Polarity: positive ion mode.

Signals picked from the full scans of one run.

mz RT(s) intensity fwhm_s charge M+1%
586.536 1007 1.7e1 4 - -
619.432 1007 1.4e1 5 - -
564.195 1007 1.1e1 5 - -
611.640 1007 2.0e1 6 - -
655.611 1007 1.8e1 5 - -
170.104 1007 1.3e1 3 - -
654.613 1008 2.4e1 6 - -
279.166 1008 1.7e1 5 - -
598.625 1008 1.4e1 6 - -
633.618 1008 2.9e1 4 - -
111.021 1008 2.6e1 5 - -
577.542 1008 2.4e1 6 - -
406.335 1008 2.1e1 3 - -
679.675 1008 1.8e1 4 - -
102.089 1008 1.8e1 4 - -
521.489 1008 1.4e1 3 - -
524.524 1009 2.8e1 10 - -
512.524 1009 2.3e1 7 - -
634.637 1009 4.1e1 2 - -
650.655 1009 3.9e1 4 - -
588.549 1009 2.6e1 4 - -
549.518 1009 2.0e1 5 - -
738.685 1009 1.7e1 4 - -
552.562 1010 4.8e1 3 - -
393.306 1010 4.6e1 3 - -
554.557 1010 3.8e1 4 - -
589.553 1010 2.4e1 5 - -
545.476 1010 1.9e1 4 - -
546.495 1010 1.7e1 5 - -
559.514 1010 1.2e1 4 - -
441.308 1010 1.1e1 3 - -
534.507 1010 2.9e1 9 - -
579.560 1010 2.9e1 4 - -
603.570 1010 2.8e1 6 - -
661.650 1010 2.4e1 4 - -
682.650 1010 2.3e1 6 - -
569.588 1010 2.2e1 7 - -
594.601 1011 4.7e1 14 - -
648.645 1011 3.8e1 13 - -
590.563 1011 3.7e1 9 - -
562.541 1011 3.1e1 10 - -
649.647 1011 2.9e1 8 - -
670.631 1011 2.3e1 3 - -
764.790 1011 8.1e0 4 - -
604.585 1011 4.6e1 14 - -
554.570 1011 3.4e1 7 - -
720.677 1011 2.0e1 5 - -
129.992 1011 1.6e1 8 - -
257.151 1011 1.2e1 4 - -
726.645 1011 9.6e0 4 - -
610.199 1011 9.1e0 4 - -
590.571 1012 4.3e1 7 - -
538.524 1012 4.1e1 5 - -
575.536 1012 2.9e1 5 - -
744.706 1012 1.9e1 7 - -
717.687 1012 1.8e1 3 - -
568.581 1012 4.9e1 6 - -
662.644 1012 3.7e1 5 - -
595.600 1012 3.7e1 4 - -
605.575 1012 3.1e1 8 - -
551.532 1012 2.2e1 8 - -
714.674 1012 1.9e1 3 - -
571.483 1012 1.6e1 7 - -
658.623 1013 3.5e1 10 - -
644.614 1013 3.1e1 3 - -
182.195 1013 2.9e1 11 - -
507.470 1013 1.4e1 3 - -
582.601 1013 4.5e1 4 - -
565.557 1013 2.3e1 4 - -
700.653 1013 2.3e1 4 - -
641.599 1013 1.6e1 4 - -
480.452 1013 1.6e1 4 - -
608.611 1014 5.6e1 14 - -
578.568 1014 4.7e1 3 - -
568.590 1014 3.6e1 3 - -
273.176 1014 3.0e1 7 - -
647.626 1014 2.9e1 6 - -
615.564 1014 2.7e1 7 - -
673.645 1014 2.6e1 8 - -
549.526 1014 2.4e1 4 - -
668.608 1014 1.9e1 3 - -
655.596 1014 1.9e1 3 - -
558.486 1014 1.5e1 6 - -
570.596 1014 1.9e1 7 - -
506.484 1014 1.7e1 3 - -
687.646 1014 1.5e1 4 - -
634.628 1015 5.0e1 5 - -
552.546 1015 4.3e1 7 - -
605.584 1015 3.0e1 5 - -
674.661 1015 2.6e1 6 - -
617.584 1015 2.5e1 4 - -
659.618 1015 2.1e1 3 - -
359.241 1015 1.4e1 6 - -
527.557 1015 1.0e1 6 - -
479.425 1015 1.0e1 5 - -
606.601 1015 5.1e1 4 - -
636.646 1015 3.8e1 4 - -
644.601 1015 3.7e1 3 - -
646.619 1015 3.5e1 4 - -
579.567 1015 3.1e1 4 - -
643.590 1015 2.7e1 7 - -
523.512 1015 1.5e1 3 - -
622.625 1016 5.1e1 22 - -
564.553 1016 4.8e1 9 - -
650.651 1016 4.3e1 3 - -
522.501 1016 2.5e1 6 - -
215.132 1016 2.0e1 3 - -
628.566 1016 1.8e1 6 - -
505.461 1016 1.1e1 4 - -
146.987 1016 4.1e1 11 - -
550.533 1016 3.7e1 10 - -
624.643 1016 3.5e1 5 - -
540.539 1016 2.3e1 5 - -
701.677 1016 1.7e1 3 - -
722.685 1017 1.7e1 4 - -
443.339 1017 1.6e1 3 - -
555.587 1017 1.0e1 3 - -
175.153 1018 4.3e1 5 - -
617.575 1018 2.2e1 4 - -
519.469 1018 1.3e1 4 - -
170.101 1018 1.2e1 3 - -
193.163 1018 5.1e1 6 - -
211.174 1018 4.5e1 6 - -
657.600 1018 1.8e1 4 - -
171.160 1018 1.1e1 5 - -
105.961 1018 9.1e0 8 - -
352.328 1019 3.2e1 4 - -
431.337 1019 2.9e1 3 - -
928.254 1019 8.1e0 5 - -
339.659 1019 5.4e1 4 - -
267.187 1019 4.4e1 4 - -
651.663 1019 2.1e1 5 - -
296.299 1019 1.8e1 3 - -
384.353 1020 4.9e1 3 - -
282.286 1020 2.9e1 5 - -
393.314 1020 2.1e1 6 - -
573.508 1020 1.6e1 3 - -
670.610 1020 1.5e1 4 - -
602.575 1021 2.2e1 3 - -
561.505 1021 1.7e1 4 - -
354.343 1021 2.1e1 3 - -
654.582 1021 1.2e1 4 - -
580.577 1022 4.8e1 8 - -
399.309 1022 2.5e1 3 - -
575.522 1022 2.2e1 6 - -
692.701 1022 2.9e1 2 1 46
673.629 1023 2.6e1 3 - -
661.660 1023 2.3e1 3 - -
507.481 1023 1.5e1 4 - -
331.217 1023 1.1e1 3 - -
618.600 1023 5.6e1 2 - -
578.571 1023 5.4e1 9 - -
538.537 1023 4.2e1 4 - -
413.281 1023 4.0e1 6 - -
633.624 1023 3.5e1 7 - -
588.548 1023 3.2e1 7 - -
601.548 1023 2.5e1 6 - -
659.635 1023 2.3e1 5 - -
547.491 1024 2.2e1 5 - -
520.489 1024 2.2e1 5 - -
595.602 1024 5.0e1 4 - -
552.553 1024 4.3e1 5 - -
603.555 1024 3.6e1 6 - -
616.587 1024 3.5e1 3 - -
273.177 1024 3.4e1 6 - -
647.621 1024 3.3e1 5 - -
642.606 1024 3.3e1 5 - -
581.571 1024 2.7e1 4 - -
556.585 1024 2.2e1 3 - -
678.673 1025 4.4e1 6 - -
560.518 1025 2.4e1 5 - -
667.706 1025 1.6e1 5 - -
566.565 1025 5.8e1 7 - -
652.673 1025 4.2e1 5 - -
565.544 1025 3.6e1 3 - -
591.563 1025 3.4e1 5 - -
420.331 1025 1.3e1 6 - -
604.581 1026 5.6e1 8 1 62
620.622 1026 5.5e1 7 - -
562.529 1026 4.1e1 4 - -
624.666 1026 3.6e1 4 - -
748.537 1026 3.3e1 6 - -
704.676 1026 3.0e1 6 - -
441.311 1026 2.4e1 5 - -
597.607 1026 2.2e1 5 - -
714.688 1026 2.1e1 3 - -
707.507 1026 1.8e1 5 - -
355.285 1026 1.7e1 4 - -
1001.802 1026 1.7e1 4 - -
573.520 1026 1.7e1 3 - -
480.464 1026 1.3e1 4 - -
745.707 1026 1.2e1 4 - -
736.542 1026 4.5e1 4 1 57
523.484 1026 2.5e1 7 - -
682.619 1026 2.3e1 5 - -
750.744 1026 2.0e1 5 - -
544.481 1026 1.7e1 7 - -
226.959 1026 1.6e1 3 - -
105.958 1026 1.1e1 5 - -
217.112 1027 2.9e1 7 - -
681.478 1027 1.6e1 4 - -
149.026 1027 1.4e1 4 - -
552.547 1027 5.9e1 4 - -
566.572 1027 5.4e1 7 - -
636.633 1027 5.2e1 8 - -
637.639 1027 3.5e1 9 - -
505.451 1027 1.1e1 7 - -
610.631 1028 5.7e1 12 - -
747.535 1028 5.6e1 5 - -
590.570 1028 4.7e1 3 - -
676.673 1028 4.6e1 4 - -
684.212 1028 3.8e1 6 - -
637.628 1028 3.6e1 5 - -
522.499 1028 3.3e1 5 - -
708.747 1028 1.8e1 6 - -
556.476 1028 1.3e1 7 - -
582.599 1028 5.0e1 10 - -
562.536 1028 4.5e1 4 - -
591.555 1028 3.9e1 3 - -
633.609 1028 3.8e1 7 - -
642.584 1028 3.7e1 5 - -
680.681 1028 3.5e1 4 - -
704.709 1028 3.2e1 3 - -
419.324 1028 3.2e1 6 - -
510.508 1028 3.1e1 4 - -
546.502 1028 2.9e1 8 - -
496.489 1028 2.6e1 8 - -
641.579 1028 2.4e1 6 - -
509.485 1028 2.1e1 4 - -
635.628 1029 4.8e1 8 - -
548.520 1029 3.9e1 11 - -
540.554 1029 3.9e1 3 - -
644.617 1029 3.8e1 4 - -
659.631 1029 3.2e1 2 - -
600.550 1029 3.1e1 6 - -
508.484 1029 2.4e1 6 - -
732.722 1029 2.3e1 5 - -
533.487 1029 2.2e1 5 - -
686.198 1029 2.2e1 5 - -
482.455 1029 1.7e1 5 - -
618.592 1029 5.4e1 5 - -
576.548 1029 4.7e1 12 - -
630.608 1029 3.8e1 5 - -
563.544 1029 3.2e1 9 - -
603.568 1029 3.0e1 8 - -
719.694 1029 2.9e1 4 - -
677.677 1029 2.8e1 4 - -
359.237 1029 1.5e1 5 - -
229.143 1029 1.3e1 6 - -
650.658 1030 5.2e1 11 - -
524.530 1030 3.9e1 14 - -
617.573 1030 3.5e1 8 - -
574.532 1030 3.2e1 8 - -
629.573 1030 3.1e1 6 - -
670.620 1030 2.9e1 5 - -
215.129 1030 1.8e1 10 - -
632.614 1030 5.6e1 4 - -
607.591 1030 5.2e1 6 - -
560.525 1030 3.4e1 5 - -
583.604 1030 2.9e1 5 - -
539.537 1030 2.7e1 3 - -
696.666 1030 2.7e1 5 - -
520.492 1030 2.3e1 4 - -
506.482 1030 1.3e1 3 - -
664.658 1031 5.1e1 5 - -
607.603 1031 4.9e1 4 - -
646.635 1031 4.9e1 4 - -
631.595 1031 4.3e1 6 - -
182.192 1031 3.6e1 4 - -
700.674 1031 2.9e1 4 1 65
568.585 1031 5.2e1 5 - -
686.654 1031 3.8e1 5 - -
643.602 1031 3.6e1 5 - -
561.517 1031 2.9e1 6 - -
103.962 1031 2.3e1 18 - -
535.503 1031 2.2e1 3 - -
732.733 1031 2.0e1 5 - -
406.340 1031 1.9e1 4 - -
729.691 1031 1.8e1 5 - -
497.477 1031 1.5e1 4 - -
602.560 1032 4.6e1 9 - -
146.986 1032 4.5e1 26 - -
579.562 1032 3.8e1 9 - -
656.594 1032 2.8e1 3 - -
519.473 1032 1.9e1 9 - -
592.589 1032 5.8e1 2 - -
550.536 1032 5.3e1 8 - -
621.607 1032 4.8e1 9 - -
591.561 1032 3.7e1 3 - -
601.555 1032 3.1e1 8 - -
265.970 1032 2.2e1 3 - -
762.749 1032 1.4e1 5 - -
105.955 1032 9.0e0 5 - -
634.626 1033 5.9e1 17 - -
560.520 1033 4.2e1 7 - -
665.671 1033 3.9e1 4 - -
688.641 1033 3.8e1 7 - -
586.530 1033 2.8e1 7 - -
585.505 1033 2.0e1 5 - -
452.407 1033 1.2e1 3 - -
690.675 1034 5.0e1 8 1 45
617.584 1034 3.7e1 3 - -
443.342 1034 3.3e1 4 - -
583.589 1034 2.7e1 8 - -
158.969 1034 2.1e1 5 - -
495.470 1034 1.6e1 6 - -
660.642 1034 5.8e1 13 1 54
536.512 1034 4.1e1 4 - -
663.648 1034 4.0e1 5 - -
628.563 1034 3.6e1 3 - -
265.966 1034 2.6e1 3 - -
525.535 1034 2.5e1 3 - -
546.494 1034 2.3e1 6 - -
526.438 1034 2.3e1 4 - -
687.655 1034 2.1e1 6 - -
667.610 1034 1.7e1 4 - -
394.356 1034 9.1e0 5 - -
576.556 1035 4.9e1 4 - -
678.665 1035 4.5e1 3 - -
506.476 1035 2.3e1 4 - -
568.575 1035 4.8e1 4 - -
616.577 1035 4.2e1 6 - -
623.636 1035 3.3e1 5 - -
570.471 1035 3.2e1 11 - -
534.499 1035 3.0e1 6 - -
570.603 1035 2.1e1 4 - -
766.729 1035 1.2e1 5 - -
565.551 1036 4.1e1 14 - -
563.535 1036 3.4e1 5 - -
487.373 1036 2.9e1 7 - -
673.637 1036 2.9e1 4 - -
734.692 1036 2.2e1 4 - -
669.604 1036 2.1e1 3 - -
624.635 1036 5.5e1 9 - -
632.608 1036 5.3e1 4 - -
621.616 1036 5.2e1 11 - -
226.963 1036 3.2e1 4 - -
572.519 1036 2.8e1 8 - -
575.546 1036 2.4e1 5 - -
541.540 1036 1.9e1 6 - -
576.541 1037 5.7e1 4 - -
609.605 1037 4.6e1 6 - -
182.197 1037 4.5e1 25 - -
658.625 1037 4.3e1 8 - -
686.650 1037 3.4e1 4 - -
682.651 1037 3.1e1 8 - -
627.553 1037 1.8e1 6 - -
562.533 1037 4.2e1 2 - -
567.572 1037 4.1e1 6 - -
508.488 1037 3.0e1 12 - -
563.550 1037 2.9e1 5 - -
406.331 1037 1.3e1 5 - -
392.308 1037 1.1e1 3 - -
731.734 1037 1.1e1 3 - -
614.563 1038 3.4e1 9 - -
666.688 1038 3.4e1 4 - -
684.634 1038 3.1e1 4 - -
752.717 1038 1.6e1 7 - -
733.707 1038 1.5e1 4 - -
536.526 1038 4.5e1 6 - -
589.545 1038 3.2e1 3 - -
665.667 1038 2.8e1 4 - -
535.496 1038 2.5e1 6 - -
355.285 1038 2.4e1 4 - -
653.657 1038 2.2e1 5 - -
462.402 1038 1.2e1 4 - -
124.086 1038 1.0e1 5 - -
688.665 1039 4.1e1 6 - -
399.319 1039 3.8e1 7 - -
496.492 1039 2.2e1 4 - -
304.984 1039 1.7e1 6 - -
611.633 1039 3.2e1 3 - -
532.478 1039 2.4e1 5 - -
147.932 1039 1.7e1 3 - -
393.294 1039 1.3e1 4 - -
487.373 1040 3.4e1 4 - -
102.094 1040 2.0e1 12 - -
709.642 1040 1.9e1 5 - -
782.747 1040 8.3e0 5 - -
273.174 1040 4.5e1 19 - -
391.295 1040 2.2e1 7 - -
498.503 1040 2.0e1 5 - -
524.521 1041 4.0e1 17 - -
706.692 1041 3.4e1 5 - -
720.723 1041 3.3e1 5 - -
696.663 1041 3.2e1 5 - -
643.602 1041 2.9e1 7 - -
736.701 1041 2.8e1 7 - -
547.496 1041 2.2e1 3 - -
701.697 1041 1.6e1 10 - -
530.474 1041 1.6e1 5 - -
595.598 1041 4.0e1 6 - -
623.638 1041 3.6e1 5 - -
642.597 1041 3.4e1 6 - -
687.641 1041 2.9e1 5 - -
560.511 1041 2.6e1 3 - -
586.526 1041 2.3e1 6 - -
550.540 1042 4.3e1 5 - -
640.624 1042 3.5e1 5 - -
536.518 1042 3.3e1 3 - -
